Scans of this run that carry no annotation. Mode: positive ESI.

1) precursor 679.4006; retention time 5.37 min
59.062 44
184.073 100
185.076 33
186.078 14
621.352 37

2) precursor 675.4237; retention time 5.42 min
184.072 36
617.166 1
657.537 3
675.425 100

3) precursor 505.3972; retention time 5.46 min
59.062 100
267.018 12
283.061 8
328.960 9
447.387 30
473.417 21

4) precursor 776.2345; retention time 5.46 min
184.073 3
207.032 3
223.064 10
266.999 9
281.052 28
297.083 11
341.019 23
355.071 55
371.102 66
389.113 6
415.036 5
429.090 35
445.121 39
503.109 26
519.137 11
725.168 2
741.197 30
776.234 100

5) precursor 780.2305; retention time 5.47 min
184.073 80
281.052 3
282.051 3
283.049 4
343.017 4
355.069 5
356.072 5
357.068 13
358.069 4
359.065 4
371.102 5
372.102 6
373.099 14
374.100 6
375.096 4
431.088 6
432.084 3
447.119 6
448.117 3
449.117 4
505.108 3
506.105 3
507.105 5
639.500 3
745.193 13
780.231 100

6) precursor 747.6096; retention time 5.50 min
184.073 29
689.561 100
747.604 65

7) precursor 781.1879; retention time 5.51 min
184.073 100
185.077 12
357.069 3
358.072 3
746.201 4

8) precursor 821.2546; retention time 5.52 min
59.063 7
184.072 10
185.074 2
638.458 4
638.495 11
638.515 2
638.534 3
723.524 2
752.530 2
761.509 10
761.553 3
762.420 4
762.449 2
762.474 9
762.504 2
762.547 1
763.459 1
763.541 1
763.576 3
791.487 3
821.261 100

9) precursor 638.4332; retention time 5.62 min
88.113 11
453.127 5
509.184 21
565.248 18
621.310 100
638.433 58

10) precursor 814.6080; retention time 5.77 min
184.073 12
756.556 100
814.608 28

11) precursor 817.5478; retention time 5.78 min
179.104 3
184.075 8
185.073 2
219.175 24
235.165 2
518.278 2
519.278 4
688.394 4
744.467 7
756.581 2
758.460 2
758.556 7
758.581 2
759.569 49
781.565 2
800.527 3
817.548 100

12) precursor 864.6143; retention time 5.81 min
184.072 9
520.508 3
521.515 5
522.515 8
806.572 100
846.616 20

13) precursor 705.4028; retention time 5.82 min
125.000 4
184.074 100
185.077 55
186.078 28
687.573 12
703.333 5

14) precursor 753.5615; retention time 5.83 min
184.073 100
185.076 7
524.321 8
542.487 16
543.485 4
619.484 8
666.465 14
666.491 13
667.475 3
667.498 4
694.442 4
703.575 82
704.579 59
725.554 98
726.558 71
727.556 4
743.476 11
744.456 6
744.485 4

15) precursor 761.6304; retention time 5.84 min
184.073 21
703.576 100
761.623 18

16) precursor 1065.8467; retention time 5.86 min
184.074 12
666.477 10
703.576 100
704.590 7
725.562 65
726.555 8
1065.845 49

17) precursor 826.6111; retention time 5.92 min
184.074 16
768.555 100

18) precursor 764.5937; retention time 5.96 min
184.072 31
337.275 8
579.535 6
623.505 100
706.541 82
751.578 4

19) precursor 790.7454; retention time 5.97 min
184.072 32
369.353 100
404.390 33
605.542 9
607.471 21
627.534 8
628.543 11
645.478 3
649.515 8
693.514 4
731.462 21
732.557 95
747.037 3
751.575 23
752.577 20
753.584 4
764.473 4
769.471 5
778.536 4

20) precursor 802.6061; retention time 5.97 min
184.073 15
219.174 10
220.176 4
597.489 3
619.475 38
743.467 40
744.558 100

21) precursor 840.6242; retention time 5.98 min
184.072 11
782.572 100
840.621 29

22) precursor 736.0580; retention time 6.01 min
86.097 2
125.001 2
184.073 40
185.076 12
186.078 14
468.321 2
502.498 5
522.530 6
528.488 2
528.508 2
529.524 3
546.528 4
547.545 2
552.535 13
553.546 10
676.526 27
677.543 4
693.451 2
706.508 4
706.534 5
717.605 2
732.554 10
732.591 6
736.059 100

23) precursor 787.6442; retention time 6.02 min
184.073 22
727.581 4
729.593 100

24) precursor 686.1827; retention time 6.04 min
207.030 4
223.062 13
266.998 7
279.160 3
281.052 24
297.082 11
341.016 4
355.071 79
371.102 48
373.078 5
391.287 9
429.090 12
447.100 3
669.153 4
686.185 100

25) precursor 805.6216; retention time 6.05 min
184.073 30
621.488 1
622.493 5
746.485 6
782.575 3
803.991 1
805.621 100

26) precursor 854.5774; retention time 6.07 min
184.076 3
281.051 3
283.050 5
341.018 3
342.016 3
343.018 5
344.015 3
355.070 8
356.073 7
357.069 17
358.075 4
359.067 4
371.103 8
372.104 7
373.101 12
374.102 6
375.107 3
431.088 5
432.090 3
433.083 3
447.121 6
448.120 4
449.120 3
671.507 9
795.491 6
795.523 3
819.211 17
854.576 100

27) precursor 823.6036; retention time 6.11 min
184.073 14
185.075 1
764.477 1
764.568 1
765.565 21
806.570 38
807.579 3
823.605 100

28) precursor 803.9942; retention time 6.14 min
146.982 3
184.073 47
185.076 5
599.489 3
599.510 4
621.484 100
745.478 92
758.571 7
782.576 56
783.573 65
784.577 25
801.970 3

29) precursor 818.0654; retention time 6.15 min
184.073 23
717.586 4
758.566 5
759.577 100
760.574 14
760.605 7
784.582 5

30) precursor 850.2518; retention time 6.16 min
221.085 1
223.063 3
267.002 3
281.050 7
297.085 3
341.019 7
355.070 33
371.101 23
415.041 2
429.090 11
445.121 16
503.110 4
519.142 3
577.130 2
593.158 1
815.217 12
850.250 100

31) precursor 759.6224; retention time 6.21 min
86.097 5
124.999 12
184.072 100
184.856 6
184.961 6
185.074 67
496.339 5
497.344 6
576.507 4
757.153 23

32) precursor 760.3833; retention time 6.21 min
125.000 7
184.072 100
185.075 54
186.077 29
758.152 10

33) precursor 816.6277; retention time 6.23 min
184.073 12
758.571 100
816.620 23

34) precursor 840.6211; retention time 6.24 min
184.073 11
782.571 100

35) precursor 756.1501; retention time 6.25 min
184.073 100
185.074 7

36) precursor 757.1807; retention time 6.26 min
184.073 100
185.074 13
502.317 4

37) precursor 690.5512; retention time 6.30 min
184.073 23
450.296 1
549.489 20
575.487 1
690.543 100

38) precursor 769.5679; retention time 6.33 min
579.536 12
580.539 100
752.554 9

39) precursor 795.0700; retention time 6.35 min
184.073 57
185.076 10
504.338 4
601.520 5
623.503 12
626.532 4
747.498 12
758.528 3
758.578 13
758.609 5
759.573 4
759.596 15
780.556 20
781.533 6
781.556 23
781.603 7
782.544 11
782.581 20
783.565 19
783.603 4
784.588 100
785.578 39
786.591 26
786.633 3
787.555 3
787.595 12
787.615 3
788.622 7

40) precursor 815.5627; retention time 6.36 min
184.076 8
219.180 2
502.315 1
504.327 1
504.355 2
505.339 1
526.320 1
526.347 3
601.517 3
629.533 1
630.559 15
663.451 1
688.255 1
712.425 1
742.499 1
755.456 1
755.478 2
755.514 1
756.502 1
756.547 1
757.566 1
758.579 2
784.581 2
798.519 1
815.569 100

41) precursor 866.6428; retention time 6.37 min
184.073 10
808.589 100
866.634 28

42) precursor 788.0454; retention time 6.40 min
125.000 3
184.073 100
185.076 38
186.077 29
187.080 4
785.081 3

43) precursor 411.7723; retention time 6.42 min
86.098 3
163.021 3
295.193 7
319.194 24
345.212 100
346.208 10
411.769 31

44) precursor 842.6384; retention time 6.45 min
184.073 11
784.587 100
842.640 24

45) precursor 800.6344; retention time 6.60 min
184.073 72
185.075 14
186.078 6
741.471 6
742.573 100
768.597 7
772.578 4
790.580 5

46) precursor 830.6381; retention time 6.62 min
184.072 32
647.495 7
647.540 3
771.487 10
772.584 100
812.608 4

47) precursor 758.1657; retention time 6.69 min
184.073 100
185.076 9

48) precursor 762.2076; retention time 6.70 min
125.000 6
184.073 100
185.076 41
186.077 16
760.159 5

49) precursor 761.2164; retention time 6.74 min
125.000 7
184.073 100
185.075 34
759.161 9

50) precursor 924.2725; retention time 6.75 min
221.085 1
223.063 2
266.999 2
281.052 5
297.082 2
341.016 8
355.071 21
371.102 21
415.040 1
429.091 18
445.122 13
503.107 2
519.140 2
577.144 1
593.158 1
651.162 1
761.602 1
782.602 1
786.594 1
792.667 1
837.603 1
837.648 1
842.589 1
856.599 1
889.232 11
890.653 1
907.642 1
924.274 100

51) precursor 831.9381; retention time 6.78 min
146.981 4
184.074 18
627.534 8
648.566 6
649.519 90
772.561 10
773.506 100
810.601 22
811.601 22
812.616 4

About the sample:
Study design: Plasma from patients in an intensive weight management clinic was profiled by untargeted metabolomics. Patients differed in glycemic status (normoglycemic, pre-diabetic, diabetic) and in the presence of neuropathy. The design supports comparing these groups.
Run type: pooled QC
Method: reversed-phase LC-MS QTOF positive mode
Dataset: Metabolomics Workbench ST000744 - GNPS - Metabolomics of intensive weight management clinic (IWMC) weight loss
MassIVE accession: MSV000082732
